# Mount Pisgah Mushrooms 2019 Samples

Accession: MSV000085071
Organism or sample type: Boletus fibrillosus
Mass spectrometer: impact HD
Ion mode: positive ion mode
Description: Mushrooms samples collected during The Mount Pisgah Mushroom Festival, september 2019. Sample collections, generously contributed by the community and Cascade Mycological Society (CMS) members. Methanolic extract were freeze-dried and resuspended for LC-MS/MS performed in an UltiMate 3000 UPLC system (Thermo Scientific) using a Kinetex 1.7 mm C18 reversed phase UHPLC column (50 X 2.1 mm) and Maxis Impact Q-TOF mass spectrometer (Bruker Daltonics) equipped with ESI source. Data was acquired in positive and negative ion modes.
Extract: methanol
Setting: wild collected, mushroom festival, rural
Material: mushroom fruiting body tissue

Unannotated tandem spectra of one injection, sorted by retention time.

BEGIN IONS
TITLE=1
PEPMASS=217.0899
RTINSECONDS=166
83.0196 49
101.0317 16
105.0427 12
111.0178 69
113.0331 23
127.0511 15
155.0481 100
168.0440 18
169.0548 12
173.0607 40
END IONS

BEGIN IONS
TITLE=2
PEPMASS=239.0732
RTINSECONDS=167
105.0427 26
123.0662 20
127.0092 14
144.0584 14
151.0627 17
153.0327 18
167.0581 19
169.0781 16
221.1472 12
239.0726 100
END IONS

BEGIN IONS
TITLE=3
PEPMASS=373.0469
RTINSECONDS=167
149.0006 9
188.9990 14
215.0525 8
271.0466 100
272.0499 17
281.0313 7
299.0431 60
300.0465 9
327.0392 57
328.0430 9
END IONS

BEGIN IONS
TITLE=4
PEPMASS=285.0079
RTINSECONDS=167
92.0207 69
105.0426 20
106.0465 12
108.0175 100
110.0335 7
129.9921 11
144.0577 5
155.9893 90
156.9919 5
219.1030 6
END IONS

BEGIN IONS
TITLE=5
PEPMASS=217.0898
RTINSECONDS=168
83.0193 39
99.0163 10
101.0320 15
105.0429 15
111.0174 63
113.0329 21
127.0502 17
155.0479 100
168.0439 12
173.0602 37
END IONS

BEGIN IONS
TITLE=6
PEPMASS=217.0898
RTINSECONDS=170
83.0193 53
99.0163 12
101.0316 18
105.0422 21
111.0174 70
113.0342 28
127.0507 23
155.0482 100
168.0442 16
173.0607 42
END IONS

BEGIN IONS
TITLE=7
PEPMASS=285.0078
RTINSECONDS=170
92.0209 73
105.0430 30
106.0460 15
108.0175 100
109.0202 5
110.0340 5
129.9917 8
144.0577 11
155.9893 83
219.1035 7
END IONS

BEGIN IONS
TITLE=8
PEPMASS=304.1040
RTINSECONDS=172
105.0425 12
110.0444 22
143.0500 5
144.0576 100
145.0617 16
185.0797 6
194.0769 7
248.1606 10
257.1653 14
304.1047 23
END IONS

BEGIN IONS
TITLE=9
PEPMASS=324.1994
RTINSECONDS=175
95.0317 19
110.0448 30
144.0572 29
145.0607 27
154.1106 8
250.1617 10
270.1938 16
279.1993 100
279.6998 25
302.2025 16
END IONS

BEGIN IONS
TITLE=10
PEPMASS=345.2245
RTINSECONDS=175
95.0319 33
105.0423 17
153.1049 21
158.0945 20
270.1926 47
283.0916 19
301.2307 19
308.2111 17
328.2371 28
343.1172 100
END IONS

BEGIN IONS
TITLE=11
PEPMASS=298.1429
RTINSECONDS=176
95.0322 12
105.0429 23
144.0578 100
155.0601 15
171.0959 15
173.1112 19
199.0940 13
217.1049 59
281.1254 13
296.1819 13
END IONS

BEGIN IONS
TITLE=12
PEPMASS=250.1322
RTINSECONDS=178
69.0382 13
86.9972 9
87.9929 5
105.0431 5
109.0746 10
119.9865 8
143.0656 4
159.0622 36
161.0777 100
162.0818 8
END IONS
